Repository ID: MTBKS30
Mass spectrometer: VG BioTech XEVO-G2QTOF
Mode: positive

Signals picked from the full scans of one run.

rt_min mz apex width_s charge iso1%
4.21 954.290 5.0e2 1 - -
4.22 834.274 1.2e3 3 1 44
4.22 636.246 6.6e2 1 - -
4.22 706.231 9.0e2 1 - -
4.22 503.251 1.2e3 3 1 27
4.22 834.265 9.8e2 1 1 67
4.22 465.100 6.0e2 0 - -
4.23 207.138 1.3e3 5 1 24
4.23 648.217 8.7e2 1 - -
4.23 634.238 6.7e2 0 - -
4.23 666.215 5.9e2 1 - -
4.23 163.112 5.2e2 3 - -
4.23 301.038 8.5e2 1 - -
4.23 304.055 4.8e2 1 - -
4.24 648.211 8.8e2 2 - -
4.24 207.162 4.5e2 1 - -
4.24 301.034 7.2e2 1 - -
4.24 652.247 6.5e2 1 - -
4.24 304.059 5.6e2 1 - -
4.24 233.115 4.9e2 2 - -
4.24 455.196 4.9e2 1 - -
4.25 705.249 8.9e2 1 - -
4.25 707.235 6.6e2 1 - -
4.25 705.223 1.1e3 2 - -
4.25 163.038 7.9e2 7 - -
4.26 581.203 1.3e3 1 - -
4.26 465.103 4.8e2 1 - -
4.26 473.207 6.4e2 1 - -
4.26 622.264 4.4e2 3 - -
4.26 301.031 4.2e2 1 - -
4.26 473.197 6.9e2 2 - -
4.26 638.247 5.6e2 1 - -
4.26 130.065 4.9e2 3 - -
4.27 225.149 1.1e3 5 - -
4.27 292.101 9.9e2 3 - -
4.27 620.265 6.6e2 1 - -
4.27 455.191 6.3e2 3 - -
4.27 295.094 5.3e2 2 - -
4.27 552.115 5.1e2 1 - -
4.28 188.072 4.2e2 3 - -
4.28 695.307 4.4e2 1 - -
4.28 246.097 4.7e2 1 - -
4.28 620.251 7.0e2 1 - -
4.28 580.205 6.4e2 0 - -
4.28 376.285 5.5e2 2 - -
4.28 705.245 9.8e2 1 - -
4.28 236.149 5.6e2 1 - -
4.28 582.213 4.3e2 1 - -
4.29 628.178 8.4e2 2 - -
4.29 604.266 4.8e2 1 - -
4.29 211.165 4.5e2 1 - -
4.29 494.195 9.4e2 3 - -
4.29 580.192 7.7e2 3 - -
4.29 707.230 4.5e2 1 - -
4.29 858.379 6.3e2 3 - -
4.29 741.416 6.0e2 2 - -
4.29 473.205 4.2e2 1 - -
4.29 292.107 4.7e2 1 - -
4.29 193.160 8.3e2 3 - -
4.30 664.201 4.2e2 2 - -
4.30 695.291 5.1e2 2 1 43
4.30 494.181 7.5e2 1 - -
4.30 604.259 5.5e2 0 - -
4.30 580.202 5.8e2 1 - -
4.30 668.234 4.8e2 0 - -
4.30 741.398 4.7e2 1 1 66
4.30 529.202 4.7e2 1 - -
4.30 723.284 8.3e2 1 - -
4.30 650.212 7.5e2 1 - -
4.30 628.185 7.1e2 1 - -
4.30 667.237 6.6e2 1 - -
4.31 643.175 4.4e2 1 - -
4.31 538.210 4.2e2 2 - -
4.31 254.155 1.2e3 4 - -
4.31 841.357 6.3e2 2 - -
4.31 581.207 6.1e2 1 1 53
4.31 501.253 4.3e2 1 - -
4.31 648.209 5.9e2 1 - -
4.31 251.130 4.9e2 4 - -
4.31 110.021 4.3e2 2 - -
4.32 655.173 6.5e2 2 - -
4.32 501.244 6.1e2 4 1 40
4.32 785.208 5.8e2 3 1 47
4.32 484.211 5.6e2 0 - -
4.32 537.211 5.2e2 2 - -
4.32 620.252 4.4e2 1 - -
4.32 418.156 4.3e2 1 - -
4.32 627.194 5.3e2 1 1 48
4.32 637.160 7.7e2 2 - -
4.32 775.291 5.3e2 1 - -
4.32 618.242 4.6e2 1 - -
4.32 785.190 9.0e2 2 1 37
4.32 636.257 7.9e2 2 - -
4.32 620.227 5.0e2 2 - -
4.33 205.086 1.2e3 3 - -
4.33 636.245 1.0e3 1 - -
4.33 236.143 8.7e2 4 - -
4.33 417.160 5.3e2 1 - -
4.33 235.097 5.3e2 2 - -
4.33 465.189 4.3e2 1 - -
4.33 221.153 4.2e2 1 - -
4.34 537.217 4.3e2 1 - -
4.34 636.240 4.9e2 2 - -
4.34 383.153 4.3e2 1 - -
4.34 265.108 1.1e3 2 - -
4.34 775.280 5.4e2 2 - -
4.34 708.289 4.7e2 2 - -
4.34 618.236 4.3e2 1 - -
4.34 225.150 5.5e2 1 - -
4.34 579.202 6.0e2 1 - -
4.35 485.218 7.1e2 2 1 25
4.35 383.146 4.2e2 2 1 22
4.35 376.285 7.3e2 1 - -
4.35 579.387 4.6e2 2 - -
4.35 620.241 6.0e2 2 - -
4.35 563.204 5.4e2 1 - -
4.35 563.189 8.9e2 1 - -
4.36 650.217 1.4e3 1 - -
4.36 648.218 1.1e3 0 - -
4.36 501.196 4.8e2 1 - -
4.36 652.249 6.3e2 1 1 37
4.36 417.152 5.4e2 1 - -
4.37 303.047 6.1e2 2 - -
4.37 563.197 1.1e3 3 - -
4.37 372.211 6.1e2 2 - -
4.37 149.134 4.7e2 2 - -
4.37 149.132 7.3e2 2 - -
4.37 620.257 5.2e2 3 - -
4.37 173.133 4.3e2 1 - -
4.37 409.164 8.8e2 2 - -
4.37 405.131 7.5e2 2 - -
4.37 535.202 4.4e2 1 - -
4.38 582.205 5.7e2 1 1 47
4.38 303.052 7.7e2 1 1 21
4.38 514.287 5.2e2 2 - -
4.38 173.154 4.4e2 3 - -
4.38 163.039 7.9e2 2 - -
4.38 705.238 6.8e2 2 - -
4.38 551.107 5.6e2 1 - -
4.39 484.211 9.3e2 1 - -
4.39 775.281 7.0e2 3 - -
4.39 582.219 6.7e2 1 - -
4.39 579.191 5.8e2 1 - -
4.40 375.238 5.9e2 1 - -
4.40 579.197 8.2e2 1 - -
4.40 225.149 4.8e2 3 - -
4.40 484.205 4.2e2 1 - -
4.40 560.273 6.1e2 0 1 29
4.40 652.238 4.8e2 1 - -
4.40 476.248 4.3e2 2 - -
4.40 448.219 6.4e2 2 - -
4.40 251.131 5.5e2 2 - -
4.40 852.264 5.3e2 1 - -
4.40 578.278 4.9e2 2 - -
4.41 579.188 8.9e2 2 1 37
4.41 835.271 5.6e2 2 1 48
4.41 579.392 5.3e2 1 - -
4.41 705.240 6.3e2 1 1 27
4.41 251.128 6.1e2 1 - -
4.41 662.231 5.9e2 1 1 42
4.41 596.164 5.7e2 1 - -
4.41 780.327 4.6e2 2 1 65
4.41 596.174 5.8e2 2 - -
4.42 852.287 5.0e2 1 - -
4.42 636.253 5.0e2 3 - -
4.42 469.145 7.7e2 1 1 22
4.42 705.229 5.1e2 0 - -
4.42 318.065 4.2e2 2 - -
4.42 375.240 7.2e2 2 - -
4.42 287.055 6.0e2 1 - -
4.43 469.152 5.9e2 1 - -
4.43 662.237 4.8e2 1 - -
4.43 593.176 4.3e2 2 - -
4.43 479.119 1.4e3 2 - -
4.44 192.147 1.3e3 3 - -
4.44 163.149 7.9e2 3 1 15
4.44 1354.476 6.0e2 1 - -
4.44 1354.450 8.8e2 1 - -
4.44 318.071 4.9e2 1 - -
4.44 149.134 4.6e2 1 - -
4.44 500.206 9.9e2 1 - -
4.44 158.002 5.5e2 3 - -
4.45 410.169 8.1e2 1 1 41
4.45 151.112 1.1e3 3 - -
4.45 852.264 4.5e2 2 - -
4.46 583.215 4.8e2 1 - -
4.46 372.212 4.6e2 2 - -
4.46 173.132 6.5e2 1 - -
4.46 583.229 7.9e2 2 - -
4.46 147.117 4.4e2 2 - -
4.46 535.114 1.0e3 1 - -
4.46 606.278 5.2e2 1 - -
4.46 109.102 4.5e2 1 - -
4.46 609.169 4.7e2 3 - -
4.46 565.215 7.2e2 2 - -
4.46 679.234 7.0e2 0 - -
4.47 163.039 5.9e2 2 - -
4.47 852.286 5.5e2 1 - -
4.47 450.112 5.0e2 1 - -
4.47 646.251 4.4e2 3 1 67
4.47 651.230 1.1e3 1 - -
4.47 586.256 6.1e2 2 - -
4.47 605.266 1.2e3 2 - -
4.48 606.278 8.9e2 1 - -
4.48 588.253 7.3e2 1 - -
4.48 677.244 9.4e2 1 - -
4.48 835.302 5.7e2 1 - -
4.48 158.961 8.6e2 5 - -
4.48 219.121 7.4e2 2 2 26
4.48 605.276 6.7e2 1 - -
4.49 272.065 9.9e2 3 - -
4.49 583.220 5.7e2 1 - -
4.49 294.634 5.0e2 2 2 35
4.49 677.249 1.0e3 1 - -
4.49 293.626 4.4e2 1 - -
4.49 865.219 4.3e2 2 - -
4.49 706.216 7.7e2 1 1 37
4.49 606.262 6.5e2 1 - -
4.49 110.020 4.9e2 1 - -
4.49 689.247 4.3e2 3 - -
4.50 565.212 4.6e2 1 - -
4.50 677.232 5.8e2 1 - -
4.50 273.077 5.6e2 3 - -
4.50 651.226 6.6e2 1 - -
4.50 632.219 5.2e2 1 - -
4.50 632.204 1.3e3 2 - -
4.50 679.230 9.3e2 1 - -
4.50 158.003 5.1e2 2 - -
4.51 679.252 1.3e3 3 - -
4.51 643.164 7.8e2 2 1 46
4.51 680.242 6.0e2 3 - -
4.51 679.244 1.3e3 1 1 29
4.51 273.072 6.3e2 1 - -
4.51 626.173 5.5e2 1 - -
4.51 651.205 5.0e2 1 - -
4.52 834.290 1.1e3 1 - -
4.52 618.231 4.6e2 1 - -
4.52 638.273 4.5e2 1 1 29
4.52 660.242 1.1e3 2 1 41
4.52 677.244 6.9e2 1 - -
4.52 706.209 4.3e2 1 - -
4.52 1060.407 4.3e2 1 - -
4.52 491.171 5.8e2 0 - -
4.52 643.187 5.6e2 1 - -
4.52 652.243 4.2e2 3 - -
4.52 411.173 4.2e2 1 - -
4.52 595.316 1.0e3 3 - -
4.53 135.080 1.1e3 3 - -
4.53 545.205 8.7e2 2 - -
4.53 607.152 6.0e2 2 1 41
4.53 664.206 5.6e2 3 - -
4.53 634.228 4.2e2 1 - -
4.53 643.174 1.0e3 2 - -
4.53 638.251 1.0e3 3 - -
4.53 163.148 7.6e2 3 - -
4.53 121.103 4.2e2 3 - -
4.53 638.260 1.2e3 1 - -
4.53 210.157 1.2e3 3 - -
4.53 393.190 6.0e2 3 - -
4.53 1061.429 5.9e2 1 - -
4.53 1338.444 4.6e2 1 - -
4.53 646.289 4.3e2 1 - -
4.53 741.409 1.0e3 1 1 39
4.53 626.170 6.7e2 2 - -
4.54 742.402 4.9e2 1 - -
4.54 692.239 9.0e2 1 - -
4.54 629.141 5.9e2 1 - -
4.54 435.116 5.9e2 1 - -
4.54 1338.406 5.7e2 1 - -
4.54 834.278 4.5e2 1 - -
4.54 1290.391 4.4e2 2 - -
4.54 634.238 4.3e2 2 - -
4.54 604.257 4.2e2 2 - -
4.54 1337.432 7.1e2 1 - -
4.54 164.039 6.6e2 3 - -
4.54 646.270 1.1e3 3 - -
4.55 1060.423 8.4e2 1 1 74
4.55 491.170 7.7e2 1 - -
4.55 138.100 7.0e2 3 - -
4.55 606.264 8.2e2 2 - -
4.55 372.211 6.2e2 1 - -
4.55 626.157 4.7e2 1 - -
4.55 509.183 1.3e3 1 1 39
4.55 410.161 6.7e2 1 - -
4.55 674.212 5.5e2 0 - -
4.55 604.268 5.3e2 1 - -
4.55 651.201 5.9e2 1 - -
4.56 777.236 5.9e2 1 1 70
4.56 207.138 5.1e2 2 - -
4.56 660.262 6.6e2 1 - -
4.56 651.224 1.0e3 1 - -
4.57 664.206 4.7e2 1 - -
4.57 692.227 5.4e2 1 1 39
4.57 371.203 8.9e2 1 - -
4.57 625.169 8.3e2 1 - -
4.57 509.190 6.2e2 1 - -
4.58 651.236 6.7e2 1 - -
4.58 163.038 4.5e2 2 - -
4.58 450.110 4.4e2 2 - -
4.58 536.109 5.9e2 1 - -
4.58 834.275 9.0e2 3 - -
4.58 509.181 5.1e2 2 - -
4.58 630.193 6.8e2 1 - -
4.59 287.055 8.1e2 3 - -
4.59 527.193 8.5e2 2 1 36
4.59 163.040 6.2e2 2 - -
4.59 158.002 5.8e2 4 - -
4.60 835.278 5.5e2 2 - -
4.60 606.277 4.5e2 1 - -
4.60 664.214 6.1e2 2 1 35
4.60 545.212 5.9e2 1 - -
4.60 163.038 6.6e2 1 - -
4.60 545.198 6.0e2 1 - -
4.60 536.119 5.3e2 1 - -
4.60 606.256 4.3e2 1 1 44
4.61 111.020 5.4e2 3 - -
4.61 563.192 4.3e2 2 - -
4.61 197.119 4.3e2 1 - -
4.61 611.148 5.7e2 1 - -
4.61 629.158 5.7e2 1 - -
4.62 664.208 6.1e2 1 - -
4.62 301.075 4.9e2 1 - -
4.62 636.242 8.0e2 1 1 45
4.62 620.255 6.3e2 1 - -
4.62 660.241 5.1e2 1 - -
4.62 465.128 5.5e2 1 - -
4.63 177.053 4.4e2 2 - -
4.63 588.265 8.2e2 3 - -
4.63 209.155 5.8e2 1 - -
4.63 706.226 5.7e2 1 - -
4.63 119.085 8.0e2 2 - -
4.63 158.959 6.0e2 1 - -
4.64 665.389 6.5e2 3 - -
4.64 630.191 1.1e3 1 - -
4.64 450.106 5.2e2 1 - -
4.64 175.151 4.6e2 1 - -
4.64 651.221 6.1e2 1 - -
4.64 565.116 5.8e2 2 - -
4.64 233.117 4.9e2 3 - -
4.64 629.131 4.9e2 0 - -
4.64 465.187 1.2e3 1 1 24
4.64 158.002 5.1e2 3 - -
4.65 629.153 9.8e2 3 - -
4.65 606.265 7.4e2 3 - -
4.65 111.020 5.9e2 2 - -
4.65 644.255 1.2e3 2 - -
4.65 209.152 5.9e2 1 - -
4.65 185.154 5.3e2 1 - -
4.65 662.274 6.5e2 2 - -
4.65 481.219 6.0e2 2 - -
4.65 1293.491 4.6e2 1 1 55
4.66 651.225 1.1e3 2 - -
4.66 646.265 5.4e2 1 - -
4.66 1293.464 5.3e2 1 - -
4.66 1016.353 5.2e2 1 - -
4.66 705.243 5.1e2 1 - -
4.66 509.181 8.2e2 2 - -
4.66 457.212 7.5e2 1 - -
4.66 645.263 5.8e2 3 - -
4.66 606.245 4.2e2 1 - -
4.67 636.245 5.4e2 1 - -
4.67 665.381 5.8e2 1 - -
4.67 451.120 7.5e2 3 - -
4.67 590.276 6.1e2 1 - -
4.67 1274.385 5.1e2 2 - -
4.68 590.288 6.8e2 0 - -
4.68 1275.409 4.2e2 1 - -
4.68 527.182 9.0e2 1 - -
4.68 616.175 8.1e2 1 - -
4.68 644.244 7.9e2 2 - -
4.68 663.252 7.8e2 3 - -
4.68 605.258 6.8e2 2 - -
4.68 661.264 5.3e2 2 - -
4.68 509.190 4.9e2 2 - -
4.68 464.125 4.5e2 2 - -
4.68 1274.353 4.2e2 2 1 78
4.71 175.149 8.8e2 5 - -
4.71 661.247 6.3e2 2 - -
4.71 628.255 5.6e2 2 - -
4.71 563.217 5.0e2 2 - -
4.71 546.195 6.4e2 2 - -
4.71 539.344 1.2e3 2 1 28
4.71 1205.380 1.1e3 1 1 60
4.71 664.277 7.6e2 3 - -
4.71 630.282 4.4e2 2 - -
4.71 173.151 4.6e2 2 - -
4.71 617.167 6.0e2 2 - -
4.71 359.276 4.3e2 1 - -
4.71 609.160 4.2e2 1 - -
4.72 637.242 6.7e2 1 1 43
4.72 646.267 9.7e2 3 - -
4.72 674.224 6.2e2 2 - -
4.72 563.210 6.1e2 0 - -
4.72 661.239 4.4e2 2 - -
4.72 630.271 4.9e2 3 - -
4.72 787.318 5.3e2 2 - -
4.72 546.204 7.5e2 1 - -
4.72 177.054 4.2e2 1 - -
4.73 427.233 5.1e2 1 - -
4.73 692.239 4.6e2 3 - -
